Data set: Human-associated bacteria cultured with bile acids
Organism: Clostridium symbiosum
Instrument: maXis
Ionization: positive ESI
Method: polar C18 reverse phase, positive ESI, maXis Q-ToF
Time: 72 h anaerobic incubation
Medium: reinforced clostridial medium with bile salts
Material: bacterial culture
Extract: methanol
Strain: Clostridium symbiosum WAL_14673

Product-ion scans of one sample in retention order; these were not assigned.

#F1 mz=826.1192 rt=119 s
• 622.0285:1.00
• 188.0711:0.35
• 623.0336:0.15
• 205.0961:0.13

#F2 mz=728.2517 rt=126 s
• 147.0771:1.00
• 262.1035:0.91
• 188.0726:0.55
• 728.2509:0.51
• 680.2630:0.42
• 259.0917:0.41
• 444.2475:0.40
• 130.0486:0.28
• 679.7480:0.28
• 129.1017:0.27

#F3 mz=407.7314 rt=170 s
• 244.1283:1.00
• 255.1691:0.65
• 227.1726:0.50
• 114.0928:0.42
• 147.0768:0.38
• 245.1291:0.34
• 169.1334:0.32
• 130.0514:0.30
• 185.1651:0.26
• 227.1024:0.24

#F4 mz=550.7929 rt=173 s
• 230.1134:1.00
• 337.2232:0.39
• 365.2184:0.22
• 136.0753:0.20
• 183.1492:0.16
• 217.1336:0.15
• 155.0811:0.15
• 235.1441:0.14
• 213.0870:0.13
• 252.1351:0.13

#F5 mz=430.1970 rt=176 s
• 380.6612:1.00
• 430.1961:0.49
• 381.1675:0.41
• 310.1584:0.34
• 381.6642:0.15
• 316.1453:0.12
• 330.1414:0.11
• 310.6620:0.11
• 270.1327:0.09
• 86.0986:0.08

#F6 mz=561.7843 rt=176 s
• 136.0754:1.00
• 235.1439:0.90
• 217.1331:0.60
• 430.7182:0.32
• 230.1118:0.26
• 431.2204:0.16
• 263.1411:0.12
• 245.1244:0.12
• 236.1458:0.09
• 120.0816:0.09

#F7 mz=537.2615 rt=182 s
• 495.2447:1.00
• 86.0997:0.77
• 214.0856:0.71
• 313.1507:0.63
• 405.2153:0.62
• 136.0730:0.58
• 104.0525:0.55
• 325.1737:0.52
• 207.1109:0.49
• 361.1839:0.46

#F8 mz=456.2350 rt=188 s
• 136.0756:1.00
• 235.1455:0.29
• 405.2104:0.15
• 137.0771:0.12
• 325.1733:0.10
• 120.0802:0.09
• 292.1329:0.09
• 393.1906:0.07
• 439.1857:0.06
• 342.1855:0.04

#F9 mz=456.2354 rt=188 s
• 136.0753:1.00
• 235.1435:0.38
• 120.0812:0.16
• 439.1963:0.16
• 137.0789:0.11
• 405.2081:0.08
• 229.1559:0.07
• 383.2217:0.07
• 86.0941:0.06
• 236.1417:0.05

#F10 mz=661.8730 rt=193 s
• 245.1133:1.00
• 246.1161:0.24
• 583.3271:0.23
• 496.3140:0.20
• 86.0977:0.15
• 342.1824:0.15
• 397.2378:0.15
• 593.3732:0.12
• 455.2589:0.12
• 584.3372:0.10

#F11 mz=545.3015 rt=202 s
• 229.1534:1.00
• 173.1276:0.89
• 383.2291:0.58
• 201.1256:0.40
• 300.1922:0.39
• 86.0968:0.32
• 286.1787:0.29
• 399.2084:0.28
• 155.0794:0.25
• 136.0746:0.17

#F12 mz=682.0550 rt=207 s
• 360.1896:1.00
• 263.1393:0.40
• 453.2488:0.31
• 136.0744:0.27
• 361.1934:0.19
• 215.1430:0.16
• 264.1385:0.16
• 680.3584:0.14
• 611.8290:0.12
• 579.8214:0.11

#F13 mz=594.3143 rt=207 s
• 245.1115:1.00
• 583.3256:0.34
• 120.0798:0.30
• 246.1169:0.24
• 584.3195:0.14
• 86.0974:0.13
• 453.2281:0.12
• 570.2695:0.12
• 181.0968:0.12
• 297.1809:0.12

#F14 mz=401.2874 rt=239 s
• 401.2867:1.00
• 359.0625:0.12
• 327.1671:0.11
• 148.9659:0.11
• 110.0611:0.10
• 269.1183:0.10
• 115.9643:0.09
• 160.9191:0.09
• 130.0682:0.09
• 163.0004:0.08

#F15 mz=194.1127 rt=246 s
• 135.0439:1.00
• 107.0492:0.24
• 136.0460:0.10
• 98.0578:0.07
• 79.0546:0.05
• 194.1126:0.05
• 152.0672:0.05
• 102.9692:0.04

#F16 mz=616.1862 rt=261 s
• 477.9897:1.00
• 540.0072:0.82
• 395.9636:0.74
• 558.0205:0.70
• 393.9669:0.44
• 558.1591:0.37
• 475.9961:0.33
• 464.8711:0.31
• 287.9110:0.26
• 219.1339:0.26

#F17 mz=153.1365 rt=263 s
• 153.1391:1.00
• 82.0663:0.26
• 102.9681:0.16
• 128.9830:0.13
• 123.0927:0.12
• 96.0809:0.12
• 98.0618:0.11

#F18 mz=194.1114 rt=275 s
• 107.0502:1.00
• 135.0433:0.89
• 95.0895:0.18
• 107.0781:0.14
• 111.9387:0.12
• 136.0471:0.12
• 113.9403:0.11
• 152.9342:0.10
• 133.0694:0.08
• 79.0546:0.07

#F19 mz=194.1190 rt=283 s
• 107.0485:1.00
• 135.0430:0.93
• 136.0462:0.16
• 136.9265:0.11
• 98.0595:0.09
• 130.9967:0.08
• 100.0783:0.08
• 154.9430:0.08
• 122.0563:0.06
• 106.0711:0.06

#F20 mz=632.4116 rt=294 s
• 355.2636:1.00
• 356.2660:0.29
• 465.2519:0.24
• 373.2747:0.23
• 447.2432:0.19
• 431.2776:0.17
• 448.2448:0.06
• 466.2605:0.06
• 483.2631:0.05
• 374.2740:0.05

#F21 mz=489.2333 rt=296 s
• 431.2788:1.00
• 453.2605:0.87
• 447.2443:0.86
• 80.9482:0.84
• 465.2491:0.65
• 429.2301:0.47
• 466.2575:0.37
• 433.2384:0.31
• 432.2816:0.23
• 393.2141:0.21

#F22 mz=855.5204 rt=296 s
• 855.5328:1.00
• 483.2617:0.10
• 465.2597:0.08
• 447.2360:0.07
• 583.0807:0.05
• 466.2576:0.05
• 399.0783:0.04
• 707.8103:0.04
• 268.1368:0.04
• 594.9560:0.03

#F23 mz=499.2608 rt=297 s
• 453.2596:1.00
• 454.2625:0.35
• 455.2602:0.10
• 472.2668:0.07
• 435.2418:0.07
• 420.8080:0.04

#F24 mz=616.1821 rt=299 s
• 540.0024:1.00
• 332.9370:0.76
• 557.1660:0.58
• 490.2046:0.52
• 211.1443:0.47
• 393.9684:0.42
• 262.9183:0.41
• 431.2701:0.39
• 353.9620:0.38
• 241.2070:0.37

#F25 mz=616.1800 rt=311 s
• 616.1758:1.00
• 539.9977:0.83
• 557.1675:0.73
• 558.0175:0.73
• 267.9463:0.39
• 393.9666:0.39
• 139.0395:0.38
• 236.9251:0.34
• 331.9569:0.34
• 477.9783:0.33

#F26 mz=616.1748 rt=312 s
• 616.1714:1.00
• 557.1584:0.39
• 540.0065:0.35
• 415.9713:0.33
• 475.9986:0.16
• 185.9264:0.13
• 349.9603:0.13
• 558.1885:0.12
• 217.1387:0.12
• 267.1779:0.12

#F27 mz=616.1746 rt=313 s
• 616.1801:1.00
• 557.1643:0.43
• 540.0067:0.27
• 455.9867:0.22
• 226.9507:0.18
• 475.9906:0.17
• 466.8257:0.13
• 475.0991:0.12
• 385.1498:0.11
• 456.8242:0.11

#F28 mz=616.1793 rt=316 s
• 616.1730:1.00
• 557.1637:0.76
• 540.0110:0.72
• 455.9919:0.27
• 477.9908:0.27
• 120.0863:0.23
• 254.9317:0.21
• 476.8075:0.19
• 438.8191:0.18
• 427.0432:0.17

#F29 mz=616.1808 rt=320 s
• 616.1760:1.00
• 557.1703:0.52
• 475.9950:0.26
• 558.1702:0.24
• 477.9852:0.23
• 540.0106:0.22
• 311.9463:0.15
• 393.9662:0.12
• 555.1801:0.11
• 351.9578:0.11

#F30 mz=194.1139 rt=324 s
• 135.0450:1.00
• 107.0508:0.51
• 194.1165:0.21
• 136.0485:0.15
• 84.9599:0.11
• 120.0448:0.08
• 152.9364:0.08
• 118.9211:0.08
• 79.0552:0.06
• 112.0837:0.05

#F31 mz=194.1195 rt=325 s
• 135.0452:1.00
• 107.0492:0.52
• 108.0542:0.11
• 117.9402:0.09
• 152.9501:0.07
• 166.1528:0.06
• 119.0627:0.06
• 118.9199:0.05
• 125.0223:0.05

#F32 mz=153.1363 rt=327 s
• 153.1384:1.00
• 96.0817:0.22
• 116.9720:0.07
• 91.9042:0.07
• 98.0824:0.04

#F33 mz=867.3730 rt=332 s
• 453.1671:1.00
• 454.1708:0.30
• 455.1669:0.12

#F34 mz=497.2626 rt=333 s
• 437.1939:1.00
• 438.1976:0.25
• 83.0598:0.20
• 128.9537:0.10
• 339.2216:0.08
• 382.0176:0.07
• 214.1537:0.07
• 240.9198:0.06
• 375.2291:0.06
• 133.0997:0.06

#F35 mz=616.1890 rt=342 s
• 557.1658:1.00
• 393.9691:0.49
• 540.0052:0.33
• 90.9763:0.30
• 558.1805:0.30
• 477.9636:0.27
• 614.1718:0.27
• 558.0151:0.25
• 313.2156:0.18
• 274.9381:0.18

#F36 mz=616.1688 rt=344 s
• 616.1759:1.00
• 557.1646:0.30
• 540.0023:0.21
• 477.9819:0.14
• 558.0183:0.14
• 558.1505:0.14
• 361.0233:0.11
• 373.9606:0.11
• 572.1486:0.10
• 540.9777:0.09

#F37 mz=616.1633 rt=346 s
• 557.1653:1.00
• 558.1597:0.28
• 475.9978:0.24
• 559.1641:0.23
• 470.2238:0.19
• 477.9895:0.17
• 614.1996:0.16
• 306.8882:0.15
• 461.2370:0.15
• 194.9288:0.14

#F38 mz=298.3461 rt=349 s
• 298.3439:1.00
• 186.2237:0.42
• 100.1103:0.15
• 144.9339:0.12
• 111.0805:0.11
• 250.9565:0.10
• 220.8728:0.08
• 184.2048:0.06
• 129.1524:0.06
• 164.9207:0.05

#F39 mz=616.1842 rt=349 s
• 557.1684:1.00
• 540.0065:0.59
• 455.9913:0.47
• 558.1616:0.41
• 498.1488:0.38
• 614.1802:0.33
• 158.9613:0.23
• 524.4808:0.21
• 390.8582:0.19
• 559.1530:0.19

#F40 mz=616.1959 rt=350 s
• 540.0067:1.00
• 557.1601:0.73
• 416.9397:0.16
• 438.2614:0.16
• 455.9965:0.16
• 527.2104:0.15
• 277.0717:0.15
• 495.9968:0.15
• 309.9703:0.14
• 558.1873:0.14

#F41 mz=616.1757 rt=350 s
• 616.1729:1.00
• 557.1579:0.65
• 540.0057:0.43
• 437.2613:0.23
• 290.0120:0.15
• 492.7656:0.14
• 559.1673:0.14
• 329.8889:0.13
• 505.2449:0.13
• 614.1739:0.12

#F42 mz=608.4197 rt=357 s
• 357.2781:1.00
• 358.2829:0.32
• 449.2603:0.20
• 431.2487:0.18
• 467.2692:0.12
• 450.2603:0.07
• 403.2651:0.05
• 359.2809:0.05

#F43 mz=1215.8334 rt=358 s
• 823.5385:1.00
• 824.5398:0.48
• 829.5558:0.32
• 437.2630:0.23
• 825.5467:0.15
• 830.5666:0.10
• 431.2544:0.07

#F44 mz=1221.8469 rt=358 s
• 829.5573:1.00
• 437.2634:0.71
• 830.5597:0.54
• 438.2696:0.18
• 824.5409:0.14
• 831.5640:0.13
• 825.5429:0.10
• 832.5594:0.05
• 823.5458:0.04

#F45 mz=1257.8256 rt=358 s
• 473.2392:1.00
• 475.2383:0.29
• 474.2436:0.26
• 865.5315:0.08
• 476.2400:0.05
• 866.5364:0.04

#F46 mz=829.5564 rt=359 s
• 437.2658:1.00
• 437.1933:0.41
• 438.2691:0.24
• 829.5499:0.21
• 184.0734:0.19
• 415.2762:0.13
• 438.1955:0.08
• 439.2667:0.07
• 455.2739:0.04
• 433.2943:0.04

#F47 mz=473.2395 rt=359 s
• 437.2594:1.00
• 415.2793:0.99
• 80.9482:0.51
• 438.2714:0.42
• 431.2453:0.40
• 413.2401:0.29
• 467.2708:0.28
• 433.2963:0.22
• 82.9455:0.22
• 416.2751:0.21

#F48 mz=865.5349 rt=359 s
• 473.2408:1.00
• 474.2430:0.37
• 437.2690:0.35
• 475.2384:0.29
• 80.9486:0.16
• 438.2766:0.13
• 476.2424:0.08
• 82.9468:0.06
• 478.2976:0.05
• 415.2982:0.04

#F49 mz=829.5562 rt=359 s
• 437.2638:1.00
• 184.0734:0.25
• 438.2686:0.24
• 437.1921:0.12
• 415.2800:0.10
• 440.2655:0.08
• 439.2708:0.06
• 435.2508:0.05

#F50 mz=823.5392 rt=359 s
• 823.5371:1.00
• 437.2622:0.85
• 450.2593:0.27
• 431.2621:0.26
• 449.2539:0.21
• 467.2587:0.21
• 432.2511:0.14
• 416.3145:0.12
• 468.2623:0.11
• 435.2552:0.11

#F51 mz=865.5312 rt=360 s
• 473.2418:1.00
• 474.2496:0.29
• 475.2370:0.17
• 437.2608:0.12
• 476.2460:0.11
• 80.9496:0.08
• 332.1914:0.07
• 205.7834:0.06
• 692.2056:0.06
• 415.2820:0.06

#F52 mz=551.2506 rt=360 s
• 437.2637:1.00
• 438.2725:0.23
• 506.2590:0.10
• 505.2435:0.10
• 455.2711:0.08
• 437.7914:0.08
• 495.2282:0.08
• 439.2650:0.07
• 549.3538:0.07
• 277.0297:0.07

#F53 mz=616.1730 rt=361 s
• 616.1732:1.00
• 557.1624:0.75
• 540.0103:0.24
• 558.1673:0.20
• 393.9674:0.17
• 558.0198:0.17
• 416.9586:0.10
• 358.2837:0.09
• 437.2540:0.09
• 570.1496:0.09

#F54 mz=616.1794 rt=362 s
• 616.1772:1.00
• 557.1603:0.32
• 437.2600:0.19
• 415.2898:0.15
• 558.1646:0.15
• 540.0054:0.13
• 413.9756:0.11
• 558.0099:0.11
• 415.9703:0.09
• 411.9771:0.08

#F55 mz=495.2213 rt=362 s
• 437.2639:1.00
• 438.2636:0.41
• 495.2232:0.25
• 90.9768:0.16
• 449.2707:0.16
• 174.9975:0.12
• 395.2241:0.11
• 285.9783:0.10
• 261.1049:0.10
• 323.1484:0.10

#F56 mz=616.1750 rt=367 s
• 616.1820:1.00
• 557.1641:0.91
• 558.1689:0.35
• 540.0162:0.28
• 572.1493:0.20
• 332.9452:0.10
• 351.9584:0.10
• 412.8563:0.09
• 558.0140:0.08
• 294.8792:0.08

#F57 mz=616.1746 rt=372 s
• 616.1719:1.00
• 557.1650:0.70
• 558.1627:0.32
• 477.9777:0.13
• 539.9992:0.12
• 614.1757:0.11
• 373.9626:0.09
• 128.9558:0.08
• 614.2134:0.08
• 129.0533:0.08

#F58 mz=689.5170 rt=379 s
• 689.5222:1.00
• 128.9536:0.07
• 198.0696:0.06
• 523.9991:0.06
• 388.9755:0.06
• 652.1139:0.06
• 264.9420:0.05
• 355.1864:0.05
• 278.9134:0.05
• 456.7346:0.05

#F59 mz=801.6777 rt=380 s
• 184.0725:1.00
• 158.9642:0.21
• 370.8848:0.19
• 483.2092:0.14
• 537.4758:0.14
• 430.9219:0.13
• 620.0794:0.12
• 768.9261:0.12
• 84.0464:0.11
• 86.1003:0.11

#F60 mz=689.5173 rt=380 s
• 689.5165:1.00
• 90.9768:0.07
• 294.7013:0.06
• 665.7615:0.05
• 216.9435:0.05
• 244.8741:0.05
• 200.9490:0.04
• 631.1725:0.04
• 398.3137:0.04
• 436.2341:0.04

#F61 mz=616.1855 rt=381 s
• 616.1765:1.00
• 557.1661:0.35
• 558.1632:0.18
• 540.0098:0.10
• 498.1434:0.09
• 475.9953:0.07
• 280.2169:0.06
• 614.1740:0.05
• 558.0242:0.05
• 601.1624:0.05

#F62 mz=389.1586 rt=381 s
• 247.0436:1.00
• 287.0548:0.62
• 229.0365:0.57
• 211.0250:0.40
• 91.0567:0.39
• 323.0717:0.38
• 305.0662:0.19
• 249.0413:0.15
• 269.0482:0.14
• 230.0388:0.12

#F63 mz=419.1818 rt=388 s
• 419.1798:1.00
• 321.1420:0.81
• 146.9859:0.26
• 221.0555:0.23
• 285.1032:0.13
• 403.2686:0.11
• 158.9640:0.11
• 221.1625:0.11
• 280.1747:0.10
• 141.0846:0.09

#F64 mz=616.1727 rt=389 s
• 616.1779:1.00
• 557.1657:0.47
• 558.1685:0.26
• 614.1846:0.12
• 558.0114:0.07
• 498.1864:0.06
• 498.1530:0.06
• 540.0007:0.06
• 241.1674:0.05
• 238.9227:0.05

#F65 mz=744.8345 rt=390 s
• 184.0721:1.00
• 200.9508:0.32
• 336.9286:0.31
• 472.8326:0.19
• 266.0469:0.15
• 252.8800:0.11
• 226.9601:0.10
• 508.0685:0.09
• 706.1741:0.09
• 525.0102:0.09

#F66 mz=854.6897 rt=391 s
• 794.6009:1.00
• 670.6079:0.68
• 795.6010:0.52
• 671.6158:0.41
• 310.9255:0.22
• 184.0748:0.22
• 86.0960:0.22
• 854.6805:0.21
• 378.9097:0.16
• 226.9502:0.14

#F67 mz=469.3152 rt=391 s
• 469.3148:1.00
• 128.9491:0.14
• 200.9553:0.10
• 397.2533:0.08
• 291.2675:0.07
• 252.8747:0.07
• 251.2293:0.07
• 172.0760:0.06
• 395.1084:0.06
• 244.8190:0.05

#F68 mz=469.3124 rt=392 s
• 469.3120:1.00
• 200.9540:0.18
• 237.1155:0.14
• 128.9532:0.14
• 120.9905:0.10
• 184.1676:0.09
• 339.1920:0.08
• 83.0641:0.07
• 368.3548:0.07
• 254.9735:0.07

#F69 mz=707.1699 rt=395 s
• 707.1732:1.00
• 90.9769:0.20
• 226.9517:0.14
• 184.0729:0.14
• 216.9499:0.13
• 678.1667:0.13
• 300.8033:0.11
• 597.1484:0.11
• 200.9510:0.11
• 703.3943:0.11

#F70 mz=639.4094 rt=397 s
• 639.4064:1.00
• 200.9561:0.12
• 300.8030:0.06
• 554.2806:0.05
• 242.8460:0.05
• 404.9201:0.05
• 265.9402:0.04
• 363.8604:0.04
• 242.9569:0.04
• 226.9497:0.04

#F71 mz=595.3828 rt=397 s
• 595.3813:1.00
• 200.9546:0.14
• 346.7848:0.12
• 223.0951:0.08
• 385.1897:0.08
• 131.0499:0.07
• 90.9782:0.07
• 228.8948:0.07
• 120.0813:0.07
• 211.0321:0.06

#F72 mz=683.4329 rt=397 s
• 683.4381:1.00
• 216.9232:0.26
• 378.9319:0.12
• 517.1675:0.11
• 681.3745:0.11
• 200.9484:0.10
• 345.2235:0.10
• 668.7330:0.09
• 244.8438:0.09
• 343.2188:0.09

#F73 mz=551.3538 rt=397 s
• 551.3546:1.00
• 345.2372:0.13
• 346.2411:0.09
• 490.8157:0.09
• 287.0781:0.07
• 186.9134:0.07
• 148.9350:0.06
• 162.1335:0.06
• 112.0468:0.06
• 548.5002:0.05

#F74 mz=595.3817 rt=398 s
• 595.3835:1.00
• 184.8863:0.42
• 252.8754:0.28
• 200.9563:0.13
• 242.9315:0.12
• 592.4181:0.12
• 326.9145:0.12
• 296.2658:0.11
• 186.8890:0.10
• 321.8725:0.10

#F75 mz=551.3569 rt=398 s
• 551.3546:1.00
• 303.0176:0.07
• 91.0536:0.07
• 299.2036:0.07
• 350.1307:0.06
• 549.2610:0.06
• 455.9870:0.06
• 307.2988:0.06
• 481.2040:0.06
• 186.9025:0.06

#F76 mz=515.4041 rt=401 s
• 83.0611:1.00
• 184.8869:0.20
• 437.2181:0.19
• 119.0517:0.17
• 454.2472:0.13
• 300.0718:0.12
• 269.2977:0.11
• 226.8798:0.11
• 200.9521:0.10
• 283.2647:0.09

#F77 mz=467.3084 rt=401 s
• 467.3120:1.00
• 184.8920:0.18
• 108.0393:0.15
• 128.9514:0.15
• 118.0266:0.12
• 209.0794:0.11
• 397.7994:0.10
• 462.4469:0.10
• 447.2151:0.09
• 390.8301:0.08

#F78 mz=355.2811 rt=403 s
• 355.2788:1.00
• 135.1165:0.16
• 147.1156:0.14
• 240.9215:0.14
• 115.0561:0.13
• 230.1421:0.10
• 161.1361:0.10
• 130.0778:0.09
• 228.0020:0.09
• 95.0850:0.09

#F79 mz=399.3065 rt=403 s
• 399.3111:1.00
• 233.0819:0.13
• 96.0820:0.10
• 122.0346:0.10
• 234.1285:0.10
• 309.8455:0.10
• 193.0080:0.09
• 290.9646:0.09
• 311.2932:0.09
• 296.2540:0.08

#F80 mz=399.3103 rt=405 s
• 399.3088:1.00
• 322.2335:0.11
• 369.4082:0.08
• 237.1129:0.07
• 184.0690:0.07
• 160.0344:0.07
• 191.0596:0.06
• 139.0219:0.06
• 344.0761:0.06
• 172.0009:0.06

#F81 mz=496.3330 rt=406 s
• 226.9503:1.00
• 496.3290:0.46
• 158.9638:0.42
• 90.9767:0.17
• 361.1747:0.16
• 371.2616:0.12
• 83.0591:0.09
• 184.0787:0.08
• 279.2094:0.08
• 135.0045:0.08

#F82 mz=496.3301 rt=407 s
• 226.9518:1.00
• 158.9643:0.99
• 496.3298:0.94
• 90.9764:0.53
• 162.9069:0.19
• 244.8433:0.18
• 360.3265:0.14
• 494.2296:0.14
• 313.1723:0.13
• 133.0876:0.12

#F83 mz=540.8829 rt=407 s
• 200.9510:1.00
• 184.8871:0.17
• 538.5248:0.06
• 158.9631:0.06
• 226.8714:0.06
• 128.9352:0.05
• 252.8765:0.05
• 282.2803:0.05
• 256.2605:0.05
• 336.9304:0.05

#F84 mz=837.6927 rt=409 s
• 184.0739:1.00
• 226.9510:0.53
• 778.6144:0.28
• 654.6138:0.23
• 362.9267:0.19
• 86.0969:0.17
• 779.6157:0.17
• 185.0745:0.15
• 656.5964:0.10
• 186.0794:0.10

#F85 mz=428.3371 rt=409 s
• 158.9646:1.00
• 90.9771:0.84
• 226.9509:0.67
• 184.8929:0.20
• 301.2855:0.13
• 110.1075:0.09
• 319.3096:0.09
• 161.0184:0.09
• 192.0461:0.09
• 324.1430:0.09

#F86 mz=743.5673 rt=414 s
• 200.9528:1.00
• 743.5638:1.00
• 184.0725:0.30
• 336.9317:0.26
• 226.9517:0.23
• 404.9113:0.12
• 128.9529:0.07
• 740.7633:0.07
• 158.9575:0.07
• 311.0395:0.07

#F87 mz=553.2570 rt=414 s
• 553.2531:1.00
• 551.6305:0.28
• 90.9759:0.18
• 216.9253:0.15
• 550.6262:0.14
• 200.9458:0.10
• 218.9270:0.10
• 419.1879:0.08
• 133.0632:0.07
• 128.9497:0.07

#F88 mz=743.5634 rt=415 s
• 743.5636:1.00
• 200.9514:0.68
• 336.9244:0.16
• 268.9341:0.13
• 404.8377:0.12
• 404.9106:0.11
• 158.9631:0.09
• 184.0750:0.09
• 400.9048:0.08
• 320.8669:0.07

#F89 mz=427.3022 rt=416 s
• 427.3008:1.00
• 90.9765:0.82
• 158.9648:0.42
• 226.9486:0.22
• 184.8848:0.15
• 301.1390:0.08
• 393.2586:0.07
• 425.2133:0.06
• 285.2141:0.06
• 120.0333:0.06

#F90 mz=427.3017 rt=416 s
• 427.3017:1.00
• 90.9761:0.61
• 158.9653:0.21
• 301.1410:0.09
• 184.8905:0.07
• 205.1595:0.05
• 425.2909:0.05
• 189.0126:0.05
• 222.9749:0.04
• 357.1560:0.04

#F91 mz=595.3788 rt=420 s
• 527.3929:1.00
• 528.4036:0.28
• 252.8780:0.25
• 226.9507:0.20
• 184.8890:0.17
• 90.9778:0.17
• 336.9300:0.10
• 312.3232:0.09
• 529.4009:0.09
• 320.8637:0.08

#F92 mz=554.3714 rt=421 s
• 554.3726:1.00
• 226.9507:0.29
• 216.9220:0.24
• 311.2957:0.19
• 90.9751:0.17
• 80.9481:0.15
• 551.6234:0.15
• 485.2422:0.13
• 552.3553:0.11
• 321.1546:0.10

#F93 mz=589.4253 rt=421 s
• 83.0616:1.00
• 589.4296:0.90
• 587.5512:0.77
• 252.8772:0.49
• 200.9490:0.15
• 320.8644:0.12
• 295.1208:0.10
• 80.9499:0.10
• 388.8556:0.09
• 222.0994:0.08

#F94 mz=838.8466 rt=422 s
• 226.9509:1.00
• 184.0721:0.38
• 362.9283:0.29
• 654.6158:0.26
• 158.9650:0.19
• 430.9158:0.15
• 90.9779:0.12
• 294.9368:0.11
• 780.6126:0.11
• 778.5897:0.10

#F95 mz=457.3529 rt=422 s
• 457.3489:1.00
• 184.8877:0.12
• 455.3356:0.06
• 321.1434:0.05
• 184.9891:0.05
• 337.1717:0.04
• 120.9863:0.04
• 401.1948:0.03
• 179.0626:0.03
• 228.2316:0.03

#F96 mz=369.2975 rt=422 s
• 369.2966:1.00
• 86.0958:0.10
• 184.8940:0.08
• 185.8897:0.07
• 238.0757:0.07
• 324.3298:0.06
• 197.0749:0.06
• 259.0520:0.05
• 367.2823:0.05
• 284.2975:0.05
